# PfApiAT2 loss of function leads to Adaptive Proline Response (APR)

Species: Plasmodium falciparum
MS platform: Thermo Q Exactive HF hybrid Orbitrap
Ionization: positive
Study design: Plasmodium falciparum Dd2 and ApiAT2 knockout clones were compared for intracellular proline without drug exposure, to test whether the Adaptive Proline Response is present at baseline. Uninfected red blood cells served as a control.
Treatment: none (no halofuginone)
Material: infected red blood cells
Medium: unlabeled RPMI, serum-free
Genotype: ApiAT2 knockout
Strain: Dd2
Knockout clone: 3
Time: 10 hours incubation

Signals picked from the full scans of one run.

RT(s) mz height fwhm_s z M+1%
539 214.079 4.1e5 16 - -
539 215.089 3.2e5 22 - -
540 184.094 5.3e5 6 - -
540 119.090 1.5e6 3 - -
540 213.123 1.1e6 7 - -
540 107.070 3.8e5 82 - -
540 102.034 3.3e5 2 - -
540 158.154 3.0e5 33 - -
541 138.055 2.0e6 2 1 10
541 200.128 2.8e5 5 - -
541 149.023 3.4e5 56 - -
541 89.060 2.7e5 36 - -
542 186.213 4.9e5 9 - -
542 189.134 6.8e5 3 1 10
542 485.198 6.9e5 9 - -
543 118.082 5.1e5 3 - -
544 102.128 1.6e6 5 - -
544 104.107 2.4e6 1 - -
544 214.100 4.1e5 7 - -
544 216.096 2.6e5 3 - -
545 186.214 5.3e5 10 - -
545 258.116 3.1e5 3 2 34
545 515.224 2.6e5 4 1 39
545 128.019 3.7e5 9 - -
546 186.230 5.6e5 69 - -
546 139.097 2.8e5 4 - -
546 202.144 2.7e5 4 - -
546 206.140 2.6e5 15 - -
546 104.107 2.3e6 5 - -
546 344.090 3.0e5 3 - -
546 243.182 2.8e5 4 - -
546 188.074 2.6e5 5 - -
546 72.081 2.8e5 5 - -
547 309.137 3.5e5 4 - -
547 258.150 7.8e5 4 - -
547 120.093 5.8e5 5 - -
547 178.138 3.5e5 6 - -
547 523.000 2.8e5 5 - -
547 303.300 5.1e5 5 - -
547 273.121 4.0e5 4 - -
548 235.165 2.0e6 3 1 16
548 119.084 1.5e6 5 - -
548 142.026 1.7e6 11 - -
548 203.219 2.9e5 16 - -
549 102.128 1.8e6 6 - -
549 118.092 1.7e6 5 1 16
549 265.177 1.1e6 12 - -
549 118.093 7.0e5 4 - -
549 186.213 5.3e5 5 - -
550 214.079 4.1e5 19 - -
551 141.000 2.3e6 206 - -
551 255.145 5.9e5 5 - -
551 146.980 5.1e5 19 - -
551 186.213 4.1e5 4 - -
551 186.228 4.0e5 32 - -
551 104.107 1.8e6 2 - -
552 83.060 3.8e5 14 - -
552 124.087 1.1e6 2 - -
553 102.128 1.6e6 3 - -
553 144.982 1.0e6 2 - -
553 274.103 2.8e5 4 - -
553 164.008 3.3e5 18 - -
554 186.112 9.1e5 5 1 11
554 104.107 1.9e6 3 - -
554 118.065 8.0e5 5 - -
554 142.026 1.6e6 7 - -
554 208.039 3.3e5 8 - -
555 144.982 8.6e5 2 - -
555 375.223 1.3e6 6 1 17
555 146.165 2.6e6 24 - -
555 104.107 1.5e6 2 - -
555 124.087 1.1e6 1 - -
555 127.123 2.8e5 6 - -
555 187.219 2.6e5 6 1 18
556 102.128 1.4e6 2 - -
556 186.213 5.1e5 9 - -
557 102.128 1.5e6 2 - -
557 104.107 1.4e6 1 - -
557 175.109 5.3e5 5 - -
557 269.160 4.9e5 4 - -
558 214.080 4.0e5 17 - -
558 292.197 1.8e6 5 1 12
558 131.129 5.6e5 3 - -
558 335.063 4.2e5 9 - -
558 214.079 4.0e5 12 - -
559 177.123 4.2e5 6 - -
559 179.090 2.7e5 5 - -
559 371.212 4.6e5 4 1 13
560 276.101 3.6e5 6 - -
560 197.101 2.1e6 5 1 7
560 349.230 2.0e6 4 1 14
560 176.116 2.0e6 5 - -
560 158.092 9.3e5 6 - -
560 130.097 7.5e5 6 - -
560 450.212 3.4e5 4 - -
560 159.149 3.0e5 5 - -
560 116.071 1.6e6 7 - -
560 145.105 1.4e6 2 - -
560 213.075 4.4e5 6 - -
560 219.082 2.8e5 4 - -
560 132.102 1.5e6 2 - -
561 186.214 5.3e5 13 - -
562 118.065 9.5e5 18 1 13
562 243.183 3.9e5 4 2 32
562 187.219 2.8e5 8 - -
563 200.128 7.5e5 4 - -
563 332.561 1.1e6 7 - -
563 166.084 2.0e6 4 1 8
563 309.178 7.1e5 3 - -
563 72.081 3.9e5 1 - -
563 145.099 3.9e5 4 - -
563 83.060 3.1e5 1 - -
563 686.096 2.8e5 8 - -
564 203.150 1.2e6 5 1 11
564 182.058 7.0e5 5 - -
564 186.213 5.0e5 4 - -
564 147.076 3.8e5 8 - -
565 124.087 1.0e6 5 - -
565 260.196 2.8e5 4 - -
565 110.071 1.2e6 2 - -
565 104.107 1.2e6 3 - -
565 70.065 7.0e5 2 1 7
565 251.096 2.9e5 4 - -
565 214.098 3.9e5 68 - -
565 333.063 3.2e5 6 - -
566 86.096 7.0e5 2 - -
566 274.187 3.9e5 4 - -
566 148.042 2.7e5 3 - -
566 89.107 1.3e6 1 - -
566 511.761 2.6e5 4 2 52
566 115.087 2.5e6 2 1 7
566 70.065 9.0e5 3 - -
566 155.079 4.1e5 5 - -
567 110.071 1.7e6 2 - -
567 145.105 2.5e6 2 - -
567 117.074 4.6e5 6 - -
567 146.165 2.3e6 6 - -
567 86.096 1.6e6 2 - -
568 104.107 1.1e6 3 - -
568 186.214 6.1e5 3 - -
568 158.117 4.1e5 5 - -
569 103.123 1.5e6 2 - -
569 124.087 8.7e5 13 - -
569 110.071 1.9e6 2 - -
570 133.097 2.0e6 1 - -
570 227.113 1.7e6 5 1 10
570 83.060 4.0e5 78 - -
570 125.986 2.0e6 5 - -
570 103.123 2.3e6 2 1 6
571 104.107 9.4e5 1 - -
571 417.197 1.2e6 7 - -
571 84.081 7.0e5 2 - -
571 70.065 3.2e5 1 - -
572 163.144 3.4e5 4 - -
572 73.084 2.6e6 2 1 2
573 73.084 2.5e6 4 1 2
573 131.089 1.2e6 4 1 7
573 145.133 1.0e6 5 - -
573 110.071 2.4e6 4 - -
573 84.081 1.4e6 2 1 9
573 255.145 9.1e5 4 1 14
573 191.076 3.8e5 5 - -
573 350.218 2.9e5 4 - -
573 157.074 2.6e5 10 - -
573 148.110 2.6e5 4 - -
573 169.094 1.8e6 3 1 7
573 86.096 1.0e6 2 - -
573 129.102 9.8e5 4 - -
573 194.032 6.4e5 8 - -
573 129.139 4.5e5 10 - -
573 231.065 3.0e5 5 - -
574 331.147 1.9e6 6 1 14
574 104.107 1.0e6 8 - -
574 268.163 3.3e5 3 - -
574 233.160 2.8e5 9 - -
574 347.121 7.7e5 5 1 14
574 226.116 3.8e5 3 - -
575 102.128 1.3e6 5 - -
575 204.134 2.6e5 4 - -
575 246.181 2.0e6 4 1 13
575 310.168 5.6e5 6 - -
576 72.082 5.1e5 1 - -
576 187.219 2.6e5 5 - -
576 186.213 5.0e5 6 - -
576 406.169 3.0e5 9 1 24
577 385.191 7.0e5 10 1 13
577 186.214 5.1e5 7 - -
577 236.083 2.7e5 5 - -
577 251.054 7.1e5 5 1 9
578 118.065 8.0e5 8 - -
578 464.261 2.9e5 4 1 23
580 203.139 6.4e5 4 1 13
580 319.072 4.7e5 15 - -
580 248.160 2.6e5 4 - -
581 118.065 8.0e5 3 - -
581 102.128 1.6e6 6 - -
581 104.107 8.3e5 7 - -
581 298.150 5.4e5 3 1 11
581 141.066 3.6e5 6 - -
582 124.087 8.6e5 2 - -
